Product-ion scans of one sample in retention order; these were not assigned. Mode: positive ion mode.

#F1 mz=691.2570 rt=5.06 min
TOP, 50-100%: [691.263]
HIGH, 15-50%: [661.237]
MID, 4-15%: [126.030,175.040,267.199,277.212,371.071,376.980,377.301,379.207,394.845,409.977,410.928,438.049,450.987,464.122,475.986,482.767,497.891,503.295,516.754,527.177,545.192,555.208,571.015,573.968,575.188,595.075,601.459,612.321,614.241,616.959,627.137,632.230,660.253,689.456]

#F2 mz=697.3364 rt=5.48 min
TOP, 50-100%: [697.340]
HIGH, 15-50%: [337.106]
MID, 4-15%: [61.951,115.031,158.012,176.112,176.151,199.156,242.204,259.208,260.202,262.950,267.124,281.087,293.030,299.142,309.161,349.190,349.952,353.034,371.197,378.754,387.019,398.892,403.173,421.222,450.476,486.175,488.035,535.287,556.154,573.135,573.849,576.876,610.865,659.059]

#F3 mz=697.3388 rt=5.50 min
TOP, 50-100%: [697.339]
MID, 4-15%: [120.090,135.004,140.069,145.049,203.069,233.237,241.191,242.053,260.214,276.124,280.265,281.141,290.937,317.196,324.903,349.004,353.257,363.206,365.099,366.715,391.152,399.114,400.944,409.305,438.241,506.882,528.460,534.394,535.280,536.306,550.100,550.925,597.225,609.191,687.186]

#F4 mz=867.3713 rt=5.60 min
TOP, 50-100%: [453.168]
HIGH, 15-50%: [454.171]
MID, 4-15%: [437.197,455.172]

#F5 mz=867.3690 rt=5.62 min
TOP, 50-100%: [453.167]
HIGH, 15-50%: [454.169]
MID, 4-15%: [437.190,455.167,456.170]
LOW, 0-4%: [154.050,184.069,358.181,386.468,438.194,451.942,547.729,623.032,678.833,822.639]

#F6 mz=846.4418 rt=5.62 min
TOP, 50-100%: [119.087,437.192]
HIGH, 15-50%: [135.080,415.211,416.209]
MID, 4-15%: [120.091,127.036,136.075,217.120,269.884,277.116,281.140,281.174,282.142,283.141,323.143,330.141,374.987,394.880,399.162,399.837,411.033,417.104,417.213,437.259,440.812,442.296,447.999,474.859,484.774,593.704,608.721,618.782,637.028,637.836,808.010]

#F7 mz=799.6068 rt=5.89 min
TOP, 50-100%: [799.601]
MID, 4-15%: [117.076,125.035,199.047,200.044,319.182,335.211,337.119,342.253,343.140,364.967,413.091,419.170,431.179,434.293,435.222,511.353,511.383,513.421,529.385,575.885,600.676,606.992,607.310,616.491,622.329,632.136,646.137,652.144,667.657,694.361,695.913,781.586,797.425,797.470,797.530]

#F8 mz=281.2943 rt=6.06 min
TOP, 50-100%: [281.294]
MID, 4-15%: [84.065,97.077,105.072,128.049,130.883,153.133,162.051,196.058,231.050,239.111,240.867,265.208]

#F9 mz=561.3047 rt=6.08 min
TOP, 50-100%: [561.306]
HIGH, 15-50%: [104.105]
MID, 4-15%: [62.059,98.926,125.037,129.068,147.125,156.090,164.929,188.934,198.860,203.177,225.124,237.106,242.284,243.286,260.846,265.115,269.221,281.155,304.302,340.113,357.151,387.286,397.072,399.047,399.250,405.110,405.158,421.211,445.286,447.323,472.239,502.338,542.426,544.339]

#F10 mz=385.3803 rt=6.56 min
TOP, 50-100%: [324.326]
HIGH, 15-50%: [325.329]
MID, 4-15%: [81.074,97.072,128.969,132.059,136.090,144.055,163.116,167.098,171.128,184.083,185.118,197.218,199.151,208.129,213.132,221.131,229.118,235.148,236.103,244.034,324.052,325.367,326.167,342.165,378.152]

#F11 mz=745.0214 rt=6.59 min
TOP, 50-100%: [504.342]
HIGH, 15-50%: [104.107,445.267,505.353,506.358,742.014]
MID, 4-15%: [103.973,104.020,104.068,335.138,338.107,349.281,364.204,366.138,366.168,370.242,371.161,401.187,419.235,445.311,447.302,473.056,482.365,504.149,504.421,526.313,584.289,606.293,640.229,680.369,683.229,692.300,708.419,709.424,742.360,743.000]

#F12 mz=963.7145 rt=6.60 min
TOP, 50-100%: [482.361]
HIGH, 15-50%: [483.364]
MID, 4-15%: [104.108,112.049,445.284,482.440,497.393,504.344,505.339,963.711]
LOW, 0-4%: [87.099,117.091,233.177,291.209,297.087,317.080,402.478,423.282,430.796,446.273,480.364,482.000,482.948,484.366,485.358,493.304,504.414,529.321,595.033,611.320,620.238,712.796,734.150,771.398]

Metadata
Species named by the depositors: Porites
MS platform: maXis
Run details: method: maXis QTOF
Title: Coral Interface Metabolomics
Accession: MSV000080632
